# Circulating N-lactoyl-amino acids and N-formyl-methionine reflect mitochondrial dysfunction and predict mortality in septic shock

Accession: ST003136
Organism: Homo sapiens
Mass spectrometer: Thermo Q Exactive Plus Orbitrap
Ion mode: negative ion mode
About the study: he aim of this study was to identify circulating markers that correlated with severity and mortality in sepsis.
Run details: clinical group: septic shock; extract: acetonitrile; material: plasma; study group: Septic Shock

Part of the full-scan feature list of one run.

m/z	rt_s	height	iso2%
157.062	321	2.8e5	-
264.998	321	1.9e5	-
88.041	322	3.5e5	-
236.861	322	2.5e5	-
242.108	322	1.4e5	-
85.004	324	5.8e5	-
269.088	324	4.0e5	-
225.061	324	2.1e5	-
272.098	324	1.7e5	-
146.082	324	9.6e4	-
183.060	324	9.1e4	-
147.947	324	6.6e4	-
254.891	324	6.6e4	-
119.017	325	8.0e5	-
441.198	325	4.0e5	-
200.033	325	3.8e5	-
157.056	325	3.5e5	-
277.033	325	2.7e5	-
168.991	325	2.1e5	-
181.072	325	1.7e5	-
435.031	325	1.6e5	-
441.051	325	1.0e5	-
267.090	325	9.9e4	-
339.052	325	7.6e4	-
448.847	325	7.4e4	-
72.970	325	4.8e4	-
187.001	326	5.6e5	-
343.074	326	4.8e5	-
238.994	326	4.5e5	-
156.968	326	3.8e5	-
190.011	326	3.2e5	-
156.962	326	3.1e5	-
156.977	326	2.9e5	-
220.095	326	2.1e5	-
233.007	326	1.5e5	-
217.012	326	1.4e5	-
115.984	326	1.1e5	-
283.053	326	1.1e5	-
294.960	326	9.9e4	-
132.067	326	7.7e4	-
103.957	326	5.1e4	-
490.857	327	8.1e5	-
336.971	327	7.0e5	15
550.878	327	6.1e5	43
156.924	327	5.2e5	-
97.977	327	4.9e5	-
434.948	327	4.4e5	-
132.946	327	4.2e5	-
338.929	327	3.9e5	-
435.127	327	3.0e5	-
532.925	327	2.2e5	-
143.970	327	2.2e5	-
254.982	327	1.5e5	-
134.944	327	1.5e5	-
240.952	327	1.5e5	-
171.006	327	1.2e5	-
644.800	327	8.9e4	-
314.931	327	8.7e4	-
214.049	327	7.8e4	-
340.927	327	7.3e4	-
492.837	327	6.3e4	-
784.787	328	6.3e5	63
397.172	328	5.5e5	-
454.919	328	5.3e5	-
433.906	328	4.2e5	-
256.947	328	4.1e5	-
198.082	328	2.6e5	-
650.851	328	2.0e5	-
884.762	328	1.7e5	-
650.876	328	1.7e5	-
412.908	328	1.4e5	-
293.919	328	1.3e5	-
844.828	328	1.3e5	-
113.001	328	8.2e4	-
113.036	328	6.9e4	-
842.752	328	5.9e4	-
258.945	328	4.8e4	-
452.901	329	8.8e5	33
744.853	329	8.0e5	58
353.145	329	6.4e5	-
356.940	329	5.9e5	-
604.865	329	4.8e5	-
354.924	329	4.3e5	-
648.853	329	4.0e5	-
882.765	329	3.8e5	-
391.101	329	3.5e5	-
552.896	329	3.4e5	-
237.952	329	3.2e5	-
214.955	329	3.0e5	-
90.046	329	2.9e5	-
108.013	329	2.9e5	-
436.906	329	2.3e5	-
842.829	329	2.2e5	-
205.989	329	2.2e5	-
980.742	329	1.9e5	-
606.863	329	1.9e5	-
510.885	329	1.5e5	-
531.883	329	1.4e5	-
295.906	329	1.4e5	-
690.809	329	1.3e5	-
199.038	329	1.2e5	-
435.905	329	1.2e5	-
534.883	329	1.1e5	-
742.777	329	1.1e5	-
629.860	329	1.1e5	-
258.964	329	1.1e5	-
840.754	329	9.5e4	-
155.923	329	9.2e4	-
630.902	329	8.4e4	-
158.070	329	8.4e4	-
328.900	329	8.0e4	-
71.878	329	7.9e4	-
748.850	329	7.5e4	-
239.951	329	5.9e4	-
228.028	331	6.5e5	-
187.109	331	2.2e5	-
356.923	331	1.3e5	-
220.052	332	8.7e5	-
414.008	332	8.6e5	-
577.925	332	6.7e5	25
220.061	332	6.5e5	-
173.053	332	6.4e5	-
514.995	332	6.2e5	-
440.948	332	6.2e5	-
678.912	332	6.2e5	-
191.006	332	5.1e5	-
316.031	332	4.9e5	-
319.041	332	4.8e5	-
511.985	332	4.8e5	-
582.934	332	4.3e5	-
289.003	332	4.3e5	-
175.012	332	3.7e5	-
538.924	332	3.6e5	-
339.961	332	3.6e5	-
612.972	332	3.6e5	-
217.051	332	3.2e5	-
326.940	332	3.2e5	-
437.938	332	3.0e5	-
147.017	332	2.8e5	-
170.033	332	2.6e5	-
442.946	332	2.6e5	-
718.848	332	2.4e5	-
160.968	332	2.4e5	-
609.962	332	2.4e5	-
219.038	332	2.2e5	-
217.042	332	2.1e5	-
484.938	332	2.1e5	-
776.890	332	2.1e5	-
190.024	332	2.0e5	-
675.902	332	2.0e5	-
680.913	332	2.0e5	-
344.969	332	1.9e5	-
419.016	332	1.8e5	-
535.914	332	1.8e5	-
620.870	332	1.7e5	-
582.914	332	1.6e5	-
187.997	332	1.5e5	-
172.001	332	1.5e5	-
486.955	332	1.4e5	-
260.065	332	1.2e5	-
119.045	332	1.0e5	-
391.896	332	9.4e4	-
421.907	332	9.2e4	-
213.961	332	8.2e4	-
296.919	332	5.7e4	-
533.881	332	5.5e4	-
622.869	332	5.0e4	-
257.066	333	8.8e5	-
172.012	333	6.6e5	-
97.977	333	5.4e5	-
157.012	333	5.4e5	-
309.119	333	5.0e5	-
93.055	333	3.6e5	-
116.978	333	2.9e5	-
170.043	333	2.8e5	-
244.994	333	2.7e5	-
92.048	333	2.3e5	-
169.002	333	2.2e5	-
424.917	333	1.9e5	-
358.053	333	1.8e5	-
144.007	333	1.4e5	-
411.913	333	1.2e5	-
122.960	333	1.2e5	-
89.038	333	1.1e5	-
394.896	333	5.5e4	-
71.163	333	4.4e4	-
157.055	334	6.2e5	-
168.018	334	4.9e5	-
521.970	334	4.0e5	-
265.995	334	3.3e5	-
168.078	334	3.1e5	-
363.972	334	3.1e5	-
263.094	334	2.8e5	-
112.052	334	2.6e5	-
265.093	334	2.6e5	-
619.947	334	1.9e5	-
425.991	334	1.9e5	-
427.012	334	1.8e5	-
329.035	334	1.7e5	-
523.968	334	1.6e5	-
